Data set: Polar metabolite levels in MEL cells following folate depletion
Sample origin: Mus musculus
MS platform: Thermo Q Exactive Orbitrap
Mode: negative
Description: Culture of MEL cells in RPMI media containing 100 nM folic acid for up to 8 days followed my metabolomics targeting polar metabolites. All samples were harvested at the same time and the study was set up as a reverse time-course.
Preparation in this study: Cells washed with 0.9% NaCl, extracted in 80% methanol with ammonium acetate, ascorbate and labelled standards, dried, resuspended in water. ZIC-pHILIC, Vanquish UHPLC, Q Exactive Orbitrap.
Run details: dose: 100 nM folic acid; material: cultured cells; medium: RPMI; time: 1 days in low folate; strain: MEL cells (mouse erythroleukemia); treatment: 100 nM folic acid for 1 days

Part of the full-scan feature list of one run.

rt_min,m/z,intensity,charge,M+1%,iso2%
3.68,268.047,1.2e5,-,-,-
3.68,292.892,1.2e5,-,-,-
3.68,173.958,1.1e5,-,-,-
3.68,174.955,7.6e4,-,-,-
3.68,233.925,7.5e4,-,-,-
3.68,234.922,6.8e4,-,-,-
3.68,249.050,6.4e4,-,-,-
3.68,204.034,6.0e4,-,-,-
3.68,138.056,4.3e4,-,-,-
3.68,255.125,3.7e4,-,-,-
3.68,82.041,3.5e4,-,-,-
3.68,256.093,3.3e4,-,-,-
3.68,92.026,3.0e4,-,-,-
3.68,132.049,2.7e4,-,-,-
3.68,82.030,2.6e4,-,-,-
3.70,154.948,1.5e5,-,-,-
3.70,150.057,1.1e5,-,-,-
3.70,154.015,3.4e4,-,-,-
3.70,216.016,3.4e4,-,-,-
3.70,190.049,3.1e4,-,-,-
3.70,174.078,2.9e4,-,-,-
3.70,213.114,2.6e4,-,-,-
3.73,132.057,3.2e5,-,-,-
3.73,107.037,2.7e5,-,-,-
3.73,159.067,1.8e5,-,-,-
3.73,163.063,1.8e5,-,-,-
3.73,121.052,1.5e5,-,-,-
3.73,148.052,1.3e5,-,-,-
3.73,125.036,9.4e4,-,-,-
3.73,133.053,7.9e4,-,-,-
3.73,134.036,7.7e4,-,-,-
3.73,177.079,7.6e4,-,-,-
3.73,130.041,7.5e4,-,-,-
3.73,136.052,7.4e4,-,-,-
3.73,150.068,7.4e4,-,-,-
3.73,198.079,6.2e4,-,-,-
3.73,248.081,5.6e4,-,-,-
3.73,118.041,5.1e4,-,-,-
3.73,162.068,5.0e4,-,-,-
3.73,216.090,4.9e4,-,-,-
3.73,122.036,4.7e4,-,-,-
3.73,309.281,4.3e4,-,-,-
3.73,135.057,4.2e4,-,-,-
3.73,138.068,4.2e4,-,-,-
3.73,275.168,3.9e4,-,-,-
3.73,225.089,3.5e4,-,-,-
3.73,210.079,3.3e4,-,-,-
3.73,105.046,3.3e4,-,-,-
3.73,277.120,3.1e4,-,-,-
3.73,204.089,3.1e4,-,-,-
3.73,184.062,3.1e4,-,-,-
3.73,293.140,2.9e4,-,-,-
3.73,251.105,2.8e4,-,-,-
3.73,313.176,2.7e4,-,-,-
3.73,172.063,2.6e4,-,-,-
3.75,95.006,3.8e4,-,-,-
3.75,239.079,3.3e4,-,-,-
3.75,252.074,3.1e4,-,-,-
3.75,281.177,2.8e4,-,-,-
3.75,834.627,2.5e4,-,-,-
3.78,96.978,4.9e5,-,-,-
3.78,103.999,2.6e5,-,-,-
3.78,166.052,1.1e5,-,-,-
3.78,191.083,6.7e4,-,-,-
3.78,86.033,3.7e4,-,-,-
3.78,193.037,3.4e4,-,-,-
3.78,128.045,2.9e4,-,-,-
3.78,182.965,2.6e4,-,-,-
3.80,342.168,2.7e4,-,-,-
3.80,328.926,2.6e4,-,-,-
3.82,133.992,7.0e4,-,-,-
3.82,78.967,2.7e4,-,-,-
3.85,177.023,5.3e4,-,-,-
3.85,210.114,3.0e4,-,-,-
3.87,85.030,5.0e5,-,-,-
3.87,192.034,4.6e5,-,-,-
3.87,244.906,7.3e4,-,-,-
3.87,206.950,4.8e4,-,-,-
3.87,194.030,3.4e4,-,-,-
3.87,164.036,3.3e4,-,-,-
3.87,235.954,3.0e4,-,-,-
3.87,111.045,2.5e4,-,-,-
3.90,381.375,4.4e4,-,-,-
3.90,169.124,2.7e4,-,-,-
3.90,272.884,2.6e4,-,-,-
3.92,185.010,1.3e5,-,-,-
3.92,122.025,7.6e4,-,-,-
3.92,146.927,3.0e4,-,-,-
3.92,170.102,2.7e4,-,-,-
4.00,132.057,1.5e5,-,-,-
4.00,107.037,1.4e5,-,-,-
4.00,121.052,8.9e4,-,-,-
4.00,173.046,3.2e4,-,-,-
4.00,241.073,3.1e4,-,-,-
4.00,172.099,3.1e4,-,-,-
4.00,134.895,2.8e4,-,-,-
4.02,252.088,1.4e5,-,-,-
4.02,94.993,9.8e4,-,-,-
4.02,125.900,8.2e4,-,-,-
4.02,152.535,5.2e4,-,-,-
4.02,116.044,3.2e4,-,-,-
4.02,172.918,2.7e4,-,-,-
4.02,353.344,2.5e4,-,-,-
4.04,123.902,2.1e5,-,-,-
4.04,204.067,1.2e5,-,-,-
4.04,267.145,2.6e4,-,-,-
4.07,155.072,1.0e5,-,-,-
4.07,276.932,6.0e4,-,-,-
4.07,297.918,3.5e4,-,-,-
4.07,210.114,2.8e4,-,-,-
4.07,145.984,2.6e4,-,-,-
4.07,109.077,2.6e4,-,-,-
4.09,232.925,5.3e5,-,-,-
4.09,310.903,2.4e5,-,-,-
4.09,154.948,1.8e5,-,-,-
4.09,132.057,1.6e5,-,-,-
4.09,258.922,1.2e5,-,-,-
4.09,237.077,7.5e4,-,-,-
4.09,272.126,6.1e4,-,-,-
4.09,207.140,4.3e4,-,-,-
4.09,363.574,4.0e4,-,-,-
4.09,304.106,3.7e4,-,-,-
4.09,268.237,3.1e4,-,-,-
4.09,299.150,2.9e4,-,-,-
4.12,245.031,1.1e5,-,-,-
4.12,187.109,7.0e4,-,-,-
4.12,320.897,6.3e4,-,-,-
4.12,249.064,6.2e4,-,-,-
4.12,310.879,3.8e4,-,-,-
4.12,162.024,3.7e4,-,-,-
4.12,307.156,3.6e4,-,-,-
4.14,115.040,3.9e5,-,-,-
4.14,138.988,5.3e4,-,-,-
4.14,109.942,3.5e4,-,-,-
4.14,280.904,3.4e4,-,-,-
4.14,179.036,3.1e4,-,-,-
4.14,145.087,3.1e4,-,-,-
4.14,313.175,3.0e4,-,-,-
4.17,103.004,2.9e5,-,-,-
4.17,349.243,4.2e4,-,-,-
4.17,193.088,3.5e4,-,-,-
4.17,241.182,3.0e4,-,-,-
4.17,234.151,2.8e4,-,-,-
4.17,192.104,2.7e4,-,-,-
4.19,232.925,4.2e5,-,-,-
4.19,166.958,1.5e5,-,-,-
4.19,194.940,1.4e5,-,-,-
4.19,134.036,5.4e4,-,-,-
4.19,212.003,4.6e4,-,-,-
4.19,156.953,4.4e4,-,-,-
4.19,95.012,4.4e4,-,-,-
4.19,130.041,4.0e4,-,-,-
4.19,336.871,3.3e4,-,-,-
4.22,125.900,7.6e4,-,-,-
4.22,256.095,6.5e4,-,-,-
4.22,150.042,5.2e4,-,-,-
4.22,258.146,4.1e4,-,-,-
4.22,214.833,3.7e4,-,-,-
4.22,111.045,2.9e4,-,-,-
4.22,94.957,2.9e4,-,-,-
4.24,132.057,1.5e5,-,-,-
4.24,82.041,4.9e4,-,-,-
4.24,297.172,3.1e4,-,-,-
4.24,141.056,2.8e4,-,-,-
4.26,321.212,5.4e4,-,-,-
4.26,91.030,4.8e4,-,-,-
4.26,129.031,2.9e4,-,-,-
4.29,134.062,1.5e5,-,-,-
4.29,298.915,1.1e5,-,-,-
4.29,103.040,9.3e4,-,-,-
4.29,217.120,6.5e4,-,-,-
4.29,462.193,6.0e4,-,-,-
4.29,265.036,4.6e4,-,-,-
4.29,280.237,3.4e4,-,-,-
4.29,187.135,3.3e4,-,-,-
4.29,166.037,3.2e4,-,-,-
4.29,178.061,2.8e4,-,-,-
4.31,201.089,2.6e5,1,11,-
4.31,125.900,8.9e4,-,-,-
4.31,259.964,5.5e4,-,-,-
4.31,162.961,5.5e4,-,-,-
4.31,112.988,4.7e4,-,-,-
4.31,339.328,4.1e4,-,-,-
4.31,844.579,3.5e4,-,-,-
4.34,232.925,5.5e5,-,-,-
4.34,96.978,4.8e5,-,-,-
4.34,188.940,2.5e5,-,-,-
4.34,160.062,2.4e5,-,-,-
4.34,189.035,2.3e5,-,-,-
4.34,194.940,1.4e5,-,-,-
4.34,173.958,1.4e5,-,-,-
4.34,337.332,1.3e5,-,-,-
4.34,121.052,8.9e4,-,-,-
4.34,133.016,3.8e4,-,-,-
4.34,133.052,3.4e4,-,-,-
4.36,277.182,1.1e5,-,-,-
4.36,134.974,5.4e4,-,-,-
4.36,220.108,5.4e4,-,-,-
4.36,314.137,5.1e4,-,-,-
4.36,322.078,5.0e4,-,-,-
